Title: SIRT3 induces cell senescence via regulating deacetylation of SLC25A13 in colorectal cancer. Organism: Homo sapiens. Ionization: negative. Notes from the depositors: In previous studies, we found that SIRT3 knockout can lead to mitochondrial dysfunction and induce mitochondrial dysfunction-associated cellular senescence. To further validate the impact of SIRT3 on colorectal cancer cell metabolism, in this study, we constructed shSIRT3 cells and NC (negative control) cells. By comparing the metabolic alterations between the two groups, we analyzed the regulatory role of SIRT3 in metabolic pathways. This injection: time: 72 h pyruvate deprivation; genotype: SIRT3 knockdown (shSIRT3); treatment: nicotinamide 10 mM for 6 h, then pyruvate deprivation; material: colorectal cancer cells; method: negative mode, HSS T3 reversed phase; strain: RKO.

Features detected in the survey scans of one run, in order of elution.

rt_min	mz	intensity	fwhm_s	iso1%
0.04	89.0226	1.5e7	5	-
0.14	88.9862	1.1e7	7	-
0.21	214.8784	5.1e6	25	-
0.21	146.9367	2.5e6	9	-
0.22	241.8975	7.0e6	22	-
0.29	89.0225	1.7e7	9	-
0.36	88.9862	1.4e7	6	-
0.47	243.8979	2.4e6	25	-
0.49	88.9862	1.3e7	10	-
0.51	89.0226	1.3e7	4	-
0.54	88.9861	1.5e7	8	-
0.59	235.9247	9.3e6	26	4
0.59	207.9296	7.2e6	25	3
0.64	209.9475	2.4e6	4	-
0.65	88.9861	1.6e7	5	-
0.65	275.9047	4.3e6	5	13
0.65	175.9669	3.8e6	5	14
0.65	128.0334	3.7e6	13	-
0.65	304.9074	3.5e6	5	17
0.65	306.9379	2.6e6	4	-
0.65	192.9572	2.4e6	4	-
0.67	158.9767	3.8e7	5	2
0.67	272.9578	2.3e7	4	25
0.67	289.9478	6.5e6	4	32
0.67	386.9377	5.1e6	4	42
0.67	159.9775	4.5e6	5	14
0.67	130.9817	4.4e6	5	13
0.69	146.9641	2.3e6	6	-
0.70	362.9393	1.9e7	4	18
0.70	226.9645	1.3e7	4	-
0.70	430.9262	7.3e6	4	18
0.70	394.8887	2.2e6	4	-
0.70	129.9738	2.2e6	5	-
0.72	498.9137	5.8e6	4	20
0.72	566.9006	4.8e6	4	22
0.72	634.8879	3.5e6	4	-
0.72	702.8750	2.5e6	4	-
0.73	314.9309	3.1e6	4	-
0.73	246.9434	2.6e6	5	-
0.75	112.9837	1.5e8	4	3
0.75	316.9464	1.1e8	5	6
0.75	384.9337	8.2e7	5	7
0.75	452.9209	7.3e7	5	9
0.75	520.9080	5.9e7	4	9
0.75	588.8952	5.4e7	4	11
0.75	656.8824	3.6e7	4	10
0.75	724.8696	2.7e7	4	13
0.75	792.8566	1.8e7	4	13
0.75	536.8819	1.6e7	4	9
0.75	604.8690	1.5e7	4	12
0.75	672.8562	1.2e7	4	15
0.75	740.8434	1.1e7	4	15
0.75	860.8437	1.0e7	4	18
0.75	808.8305	8.2e6	4	-
0.75	758.8627	8.0e6	4	-
0.75	690.8758	7.7e6	4	15
0.75	928.8313	6.9e6	4	17
0.75	732.8566	6.8e6	4	-
0.75	766.8500	6.7e6	4	-
0.75	826.8503	6.3e6	4	-
0.75	876.8177	6.1e6	4	-
0.75	698.8630	6.1e6	4	-
0.75	800.8437	6.0e6	4	-
0.75	834.8372	5.9e6	4	-
0.75	622.8885	5.7e6	4	-
0.75	868.8307	5.5e6	4	-
0.75	664.8693	5.3e6	4	-
0.75	902.8246	4.7e6	4	26
0.75	936.8183	4.2e6	4	-
0.75	996.8186	4.0e6	4	20
0.75	894.8371	3.9e6	4	-
0.75	944.8047	3.6e6	4	-
0.75	962.8245	3.2e6	4	-
0.75	1012.7919	3.2e6	4	-
0.75	970.8118	3.0e6	4	-
0.75	842.8237	2.9e6	4	-
0.75	774.8368	2.9e6	4	-
0.75	691.3775	2.3e6	4	50
0.75	706.8497	2.3e6	4	-
0.75	733.3589	2.2e6	4	-
0.75	910.8113	2.2e6	4	-
0.75	1030.8118	2.2e6	3	-
0.76	248.9591	8.6e7	5	5
0.76	180.9713	3.6e7	5	3
0.76	468.8946	1.6e7	4	7
0.76	400.9074	1.2e7	5	9
0.76	332.9204	9.9e6	5	7
0.76	264.9332	5.3e6	5	-
0.76	630.8756	4.1e6	4	-
0.76	128.9576	3.0e6	6	-
0.79	306.9179	5.8e6	4	-
0.79	333.0580	5.6e6	3	-
0.79	374.9048	3.1e6	4	-
0.81	234.8675	1.1e7	5	-
0.81	238.9304	6.0e6	4	-
0.81	280.8732	5.1e6	4	-
0.81	302.8550	5.0e6	3	-
0.81	362.8105	3.6e6	3	-
0.81	282.8702	3.3e6	4	-
0.82	94.9232	9.6e7	3	-
0.82	102.9550	6.3e7	3	-
0.82	278.8286	2.4e7	3	-
0.82	104.9520	2.1e7	4	-
0.82	276.8315	1.8e7	3	-
0.82	286.8604	1.5e7	3	-
0.82	288.8574	1.5e7	3	-
0.82	280.8256	1.2e7	3	-
0.82	218.8727	1.1e7	4	-
0.82	220.8697	1.1e7	4	-
0.82	228.9015	9.5e6	3	-
0.82	296.8890	8.3e6	3	-
0.82	160.9136	8.0e6	4	-
0.82	346.8158	7.3e6	3	-
0.82	230.8986	6.7e6	3	-
0.82	236.8646	6.3e6	5	-
0.82	170.9425	6.3e6	3	-
0.82	294.8025	6.1e6	3	-
0.82	298.8861	5.5e6	3	-
0.82	162.9107	5.4e6	4	-
0.82	292.8055	4.6e6	3	-
0.82	354.8476	4.3e6	3	-
0.82	292.8263	4.1e6	6	-
0.82	356.8446	3.8e6	3	-
0.82	404.7742	3.6e6	3	-
0.82	296.7997	3.3e6	3	-
0.82	222.8668	3.2e6	3	-
0.82	302.8343	3.1e6	3	-
0.82	338.8315	2.8e6	4	-
0.82	340.8285	2.6e6	4	-
0.82	360.8135	2.6e6	3	-
0.82	282.8227	2.4e6	3	-
0.83	225.0602	1.1e7	3	-
0.83	336.7872	8.9e6	3	-
0.83	338.7839	5.5e6	3	-
0.83	334.7899	5.2e6	3	-
0.83	172.0210	4.0e6	3	-
0.83	294.8232	3.8e6	6	-
0.83	352.7817	3.8e6	4	-
0.83	394.7456	3.2e6	4	-
0.83	454.7013	3.1e6	3	-
0.83	396.7424	3.1e6	3	-
0.83	452.7041	3.0e6	3	-
0.83	352.7611	3.0e6	3	-
0.83	161.9922	2.3e6	3	-
0.85	154.0604	2.9e7	3	5
0.85	268.7999	2.8e7	5	-
0.85	270.7969	1.9e7	5	-
0.85	266.8028	1.8e7	5	-
0.85	96.9202	1.6e7	6	-
0.85	124.0055	1.4e7	5	-
0.85	208.8438	8.2e6	5	-
0.85	326.7583	7.9e6	4	-
0.85	328.7553	6.9e6	4	-
0.85	284.7738	6.5e6	5	-
0.85	272.7940	6.0e6	5	-
0.85	104.0334	5.5e6	4	-
0.85	212.8379	5.2e6	5	-
0.85	384.7169	4.3e6	3	-
0.85	324.7612	4.3e6	4	-
0.85	286.7709	4.0e6	5	-
0.85	386.7139	3.7e6	3	-
0.85	282.7767	3.6e6	5	-
0.85	444.6721	3.2e6	3	-
0.85	502.6302	3.1e6	3	-
0.85	560.5883	2.9e6	3	-
0.85	410.7400	2.9e6	4	-
0.85	442.6752	2.8e6	3	-
0.85	330.7525	2.8e6	4	-
0.85	468.6983	2.6e6	4	-
0.85	562.5855	2.5e6	3	-
0.85	342.7322	2.3e6	4	-
0.85	392.7506	2.2e6	4	-
0.85	578.5601	2.2e6	3	-
0.85	344.7293	2.1e6	4	-
0.86	145.0601	7.2e7	4	6
0.86	154.9265	2.9e7	6	-
0.86	132.0284	2.5e7	3	5
0.86	150.8848	1.8e7	5	-
0.86	152.8819	1.8e7	5	-
0.86	210.8408	1.1e7	5	-
0.86	330.7999	8.3e6	4	-
0.86	272.8415	7.6e6	10	-
0.86	270.8444	7.4e6	10	-
0.86	203.0190	7.4e6	4	-
0.86	328.8029	6.5e6	3	-
0.86	154.8789	5.8e6	5	-
0.86	108.9001	5.2e6	6	-
0.86	131.0444	5.1e6	4	-
0.86	388.7585	5.0e6	4	-
0.86	176.0079	4.1e6	3	-
0.86	127.0494	3.7e6	4	-
0.86	390.7555	3.7e6	4	-
0.86	110.8971	3.7e6	8	-
0.86	173.1027	3.6e6	3	-
0.86	332.7969	3.6e6	5	-
0.86	386.7616	3.6e6	4	-
0.86	189.9873	3.2e6	5	-
0.86	305.0633	2.8e6	3	-
0.86	504.6274	2.7e6	3	-
0.86	197.9689	2.7e6	8	-
0.86	205.0161	2.4e6	3	-
0.86	262.9751	2.4e6	3	-
0.86	500.6332	2.3e6	3	-
0.88	215.0313	1.9e8	4	7
0.88	96.9677	1.0e8	3	-
0.88	78.9572	4.8e7	3	-
0.88	118.0491	1.5e7	4	-
0.88	165.0387	6.5e6	4	-
0.88	181.0369	6.4e6	3	-
0.88	275.0529	3.9e6	5	-
0.88	260.9780	3.2e6	4	-
0.88	341.9022	3.1e6	3	-
0.88	343.8992	2.8e6	3	-
0.88	168.0414	2.7e6	6	-
0.88	213.0156	2.3e6	4	-
0.88	401.8577	2.3e6	3	-
0.89	146.0440	5.9e8	4	-
0.89	204.0029	6.5e7	4	5
0.89	128.0334	4.8e7	4	6
0.89	225.9850	2.9e7	4	-
0.89	168.0260	1.1e7	4	-
0.89	283.9439	1.1e7	4	-
0.89	134.9415	9.7e6	3	-
0.89	227.9821	9.3e6	4	-
0.89	345.9438	8.5e6	5	-
0.89	337.0616	7.4e6	3	13
0.89	214.0471	7.1e6	7	-
0.89	285.9410	6.6e6	4	-
0.89	217.0468	4.7e6	3	-
0.89	148.0482	4.6e6	4	-
0.89	261.9620	4.0e6	4	-
0.89	403.9023	4.0e6	4	-
0.89	241.9591	3.8e6	4	-
0.89	140.0100	3.5e6	8	-
0.89	435.0380	3.1e6	3	-
0.89	263.9590	3.1e6	4	-
0.89	381.9204	2.9e6	3	-
0.89	292.0711	2.8e6	4	-
0.89	326.1078	2.7e6	3	-
0.89	405.8989	2.5e6	3	-
0.89	299.9177	2.4e6	4	-
0.89	147.0413	2.3e6	3	-
0.89	214.0319	2.2e6	3	-
0.90	266.0036	5.4e7	4	6
0.90	245.0419	3.4e7	4	7
0.90	195.0494	2.9e7	4	6
0.90	244.0215	2.2e7	4	5
0.90	187.0362	1.7e7	3	-
0.90	315.0798	1.5e7	3	11
0.90	287.9855	1.4e7	4	7
0.90	385.9620	1.1e7	4	-
0.90	363.9802	7.3e6	4	-
0.90	189.0333	6.1e6	3	-
0.90	407.9438	5.8e6	4	-
0.90	295.0829	4.5e6	3	-
0.90	323.9619	4.0e6	3	-
0.90	465.9021	3.7e6	3	-
0.90	457.0200	3.7e6	3	-
0.90	443.9203	3.3e6	4	-
0.90	281.9775	3.2e6	4	-
0.90	219.9770	3.0e6	4	-
0.90	256.0482	2.7e6	4	-
0.90	347.9408	2.7e6	4	-
0.90	103.0575	2.4e6	3	-
0.92	135.0280	4.2e7	4	5
0.92	212.8854	1.2e7	8	-
0.92	152.9940	9.2e6	5	-
0.92	214.8824	7.5e6	8	-
0.92	300.0476	7.0e6	6	-
0.92	333.0579	4.4e6	8	-
0.92	505.9202	4.2e6	4	-
0.93	96.9677	1.5e8	4	-
0.93	154.9264	5.0e7	5	-
0.93	132.9444	3.4e7	6	-
0.93	216.9270	3.0e7	5	-
0.93	171.0046	2.3e7	11	4
0.93	194.9449	2.2e7	5	-
0.93	156.9235	1.7e7	7	-
0.93	259.0212	1.5e7	15	8
0.93	274.8860	1.5e7	6	-
0.93	134.9415	1.3e7	3	-
0.93	176.9342	1.1e7	5	-
0.93	336.8860	1.1e7	6	-
0.93	314.9041	1.0e7	5	-
0.93	229.0104	7.1e6	15	7
0.93	198.9163	5.7e6	5	-
0.93	332.8444	5.5e6	8	-
0.93	276.8829	5.0e6	6	-
0.93	394.8441	4.7e6	7	-
0.93	334.8413	4.3e6	7	-
0.93	289.0317	4.3e6	15	-
0.93	434.8624	4.1e6	7	-
0.93	456.8441	3.3e6	7	-
0.93	250.8593	2.9e6	8	-
0.93	228.9636	2.9e6	6	-
0.93	248.8623	2.6e6	8	-
0.93	259.8069	2.6e6	4	-
0.93	247.0559	2.5e6	3	-
0.93	378.9797	2.5e6	6	-
0.93	390.8029	2.4e6	9	-
0.93	392.7999	2.3e6	7	-
0.93	257.8099	2.3e6	5	-
0.93	136.9157	2.3e6	8	-
0.95	256.0581	1.1e8	3	8
0.95	277.1029	4.3e6	4	-
0.95	356.1184	3.7e6	4	-
0.95	290.9641	3.5e6	5	-
0.95	252.9039	3.2e6	5	-
0.95	268.9822	2.9e6	6	-
0.95	356.9979	2.4e6	6	-
0.95	316.9796	2.4e6	7	-
0.95	88.9861	2.2e6	6	-
0.95	330.0582	2.2e6	8	-
0.96	185.0205	2.0e7	4	-
0.96	250.0919	9.5e6	3	-
0.96	187.0176	6.6e6	4	17
0.96	366.0557	6.5e6	3	-
0.96	428.0557	4.6e6	3	-
0.96	377.0840	3.2e6	7	-
0.96	234.0136	2.4e6	3	-
0.97	308.0974	9.2e7	3	12
0.97	105.0174	3.1e7	3	-
0.97	278.0868	2.1e7	3	10
0.97	176.0547	1.8e7	4	8
0.97	445.0512	1.2e7	3	-
0.97	166.9733	1.0e7	5	-
0.97	344.0738	6.7e6	3	-
0.97	158.0440	6.6e6	4	-
0.97	406.0738	6.4e6	3	-
0.97	203.0657	4.5e6	3	-
0.97	318.0580	3.3e6	7	-
0.97	190.0704	3.0e6	7	-
0.97	218.0655	2.9e6	3	-
0.97	343.0896	2.7e6	3	-
0.97	149.0437	2.6e6	3	-
0.99	606.0722	6.0e8	3	20
0.99	323.0271	5.5e7	3	11
0.99	611.1419	4.9e7	3	24
0.99	628.0533	4.1e7	3	20
0.99	160.8401	1.2e7	27	-
0.99	88.0385	1.1e7	3	-
0.99	306.0752	1.1e7	3	9
0.99	162.8373	1.1e7	14	-
0.99	166.0371	9.0e6	3	-
0.99	633.1238	8.9e6	3	27
0.99	421.0037	7.8e6	3	14
0.99	243.0609	7.8e6	3	-
0.99	210.9997	6.2e6	4	-
0.99	362.0492	4.0e6	3	-
0.99	347.0382	3.9e6	3	-
0.99	281.0532	3.3e6	3	-
0.99	346.0543	3.2e6	3	-
0.99	429.0563	2.9e6	3	-
0.99	380.9856	2.9e6	3	-
0.99	709.1188	2.8e6	3	-
0.99	192.0320	2.7e6	3	-
0.99	168.0341	2.7e6	3	-
0.99	518.0831	2.4e6	6	-
0.99	644.0270	2.3e6	3	-
0.99	426.0208	2.2e6	3	-
1.00	726.0302	1.8e7	3	22
1.00	686.0118	7.6e6	3	24
1.00	748.0117	7.1e6	3	20
1.00	164.8343	3.2e6	27	-
1.00	824.0075	2.6e6	3	-
1.02	133.0123	1.9e8	4	4
1.02	115.0018	1.2e7	4	4
1.02	124.9990	7.1e6	3	-
1.03	94.9232	2.2e7	5	-
1.03	252.9718	1.1e7	4	-
1.03	199.0361	7.9e6	6	-
1.03	190.9712	7.8e6	5	-
1.03	314.9041	4.4e6	9	-
1.03	289.0165	4.1e6	4	-
1.03	266.0035	3.7e6	9	6
1.03	212.9533	3.0e6	4	-
1.03	274.9539	2.4e6	5	-
1.03	192.9683	2.3e6	5	-
1.04	96.9677	9.2e7	8	-
1.04	78.9572	4.4e7	10	-
1.04	274.8860	5.5e6	10	-
1.04	212.8853	5.1e6	10	-
1.04	214.8824	3.5e6	10	-
1.07	275.0161	3.3e6	16	8
1.09	193.8139	3.5e6	21	-
1.09	304.9432	2.9e6	11	-
1.10	197.8063	7.1e7	22	2
1.10	195.8093	5.4e7	23	2
1.10	184.9840	3.1e7	11	4
1.10	201.8004	7.8e6	22	3
1.10	206.9660	3.9e6	11	-
1.10	112.0385	3.1e6	4	-
1.10	190.0163	3.0e6	7	-
1.15	404.0519	7.2e6	17	-
1.15	448.0155	3.3e6	12	12
1.16	328.0570	1.5e7	38	11
1.16	426.0338	7.4e6	15	13
1.16	386.0155	3.3e6	15	14
1.34	92.9261	3.3e6	11	-
1.35	289.0165	3.4e6	8	11
